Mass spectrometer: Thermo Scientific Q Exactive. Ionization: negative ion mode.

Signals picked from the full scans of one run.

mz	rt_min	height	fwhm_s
96.939	9.49	1.6e6	4
78.936	9.49	6.1e5	9
97.000	9.51	1.4e6	2
78.981	9.51	5.3e5	2
96.939	9.53	1.3e6	4
97.000	9.56	1.2e6	4
78.981	9.56	4.7e5	4
98.974	9.57	7.5e5	8
196.895	9.58	1.2e7	12
178.884	9.58	1.4e6	11
197.895	9.58	1.4e6	12
126.905	9.58	8.6e5	51
194.900	9.58	6.6e5	8
296.820	9.59	4.9e5	9
116.929	9.61	2.2e6	14
78.981	9.62	3.8e5	4
97.000	9.63	1.0e6	2
158.939	9.64	6.5e5	15
96.939	9.67	8.5e5	3
402.995	9.67	4.5e5	5
579.027	9.68	3.3e6	5
289.010	9.68	5.3e5	5
97.000	9.71	7.5e5	7
505.988	9.74	8.7e6	9
426.022	9.74	1.3e6	8
96.939	9.74	7.1e5	4
96.939	9.81	5.2e5	4
273.002	9.82	6.6e5	8
96.939	9.84	5.1e5	2
97.000	9.85	4.8e5	6
96.939	9.86	4.7e5	7
97.000	9.92	4.1e5	5
611.145	10.03	5.6e5	11
242.080	10.12	6.3e6	27
168.043	10.12	4.2e6	27
280.036	10.13	8.0e5	23
96.960	10.13	4.3e5	11
482.961	10.16	6.0e5	12
131.083	10.19	1.4e6	37
742.068	10.60	5.8e5	9
611.145	10.61	1.3e6	10
305.069	10.61	6.8e5	11
105.990	10.91	1.4e6	561
145.098	11.26	3.1e6	33
156.991	12.48	4.7e5	378
217.003	12.72	1.4e6	199
147.030	12.88	6.9e5	21
88.988	12.94	5.2e5	16
96.960	12.98	7.0e5	11
191.020	13.04	2.5e6	22
116.929	13.06	9.8e5	17
194.906	13.08	1.4e6	17
119.035	14.13	1.5e6	3
119.035	14.19	1.3e6	3
119.035	15.49	2.6e6	2
75.008	15.49	2.2e6	2
89.024	15.49	2.2e6	10
134.047	15.52	4.6e6	4
147.030	15.54	7.5e5	19
133.014	15.55	4.1e5	15
116.929	15.56	1.1e6	12
129.056	15.56	6.5e5	38
191.020	15.57	6.0e6	21
88.988	15.57	5.5e5	131
111.009	15.57	5.2e5	16
196.895	15.58	9.6e5	5
96.970	15.59	1.6e7	14
78.959	15.59	5.0e6	14
194.946	15.59	1.0e6	10
176.936	15.59	4.8e5	8
254.913	15.60	4.1e5	8
116.072	15.65	5.8e5	16
119.035	15.68	5.3e6	2
130.087	15.68	1.3e6	15
120.035	15.68	8.4e5	2
103.040	15.68	5.8e5	2
111.020	15.68	4.9e5	5
174.947	15.83	1.4e6	131
294.993	15.97	3.9e5	77
119.035	16.11	1.4e6	2
119.035	16.26	1.2e6	2
94.030	16.31	5.2e5	2
109.041	16.31	4.0e5	2
134.047	16.32	3.2e6	2
119.035	16.32	1.5e6	2
130.087	16.32	8.7e5	3
116.072	16.32	4.1e5	3
111.020	16.32	3.9e5	2
119.035	16.43	1.5e6	2
119.035	16.61	1.3e6	2
121.031	16.67	5.3e6	2
119.035	16.67	3.5e6	2
134.047	16.67	2.1e6	2
75.008	16.67	1.6e6	2
120.035	16.67	6.0e5	2
103.040	16.67	5.0e5	2
111.020	16.67	4.5e5	2
119.035	16.72	1.5e6	2
195.906	16.82	7.1e5	128
194.906	16.83	4.3e6	130
272.883	16.84	3.8e5	97
119.035	16.89	2.1e6	4
111.020	16.89	3.8e5	7
120.035	16.92	5.2e5	2
119.035	17.01	1.6e6	2
96.960	17.16	5.0e5	32
119.035	17.21	1.9e6	2
111.020	17.21	4.1e5	2
96.960	17.61	4.8e5	11
235.953	17.62	2.3e6	87
134.047	17.63	2.3e6	4
126.905	17.66	1.8e6	148
119.035	17.74	1.8e6	2
111.020	17.74	3.9e5	2
155.002	17.84	9.3e6	210
156.001	17.84	5.1e5	204
172.958	17.87	2.3e6	99
76.970	17.92	4.0e5	31
95.980	17.98	4.0e5	112
94.981	17.99	7.3e6	126
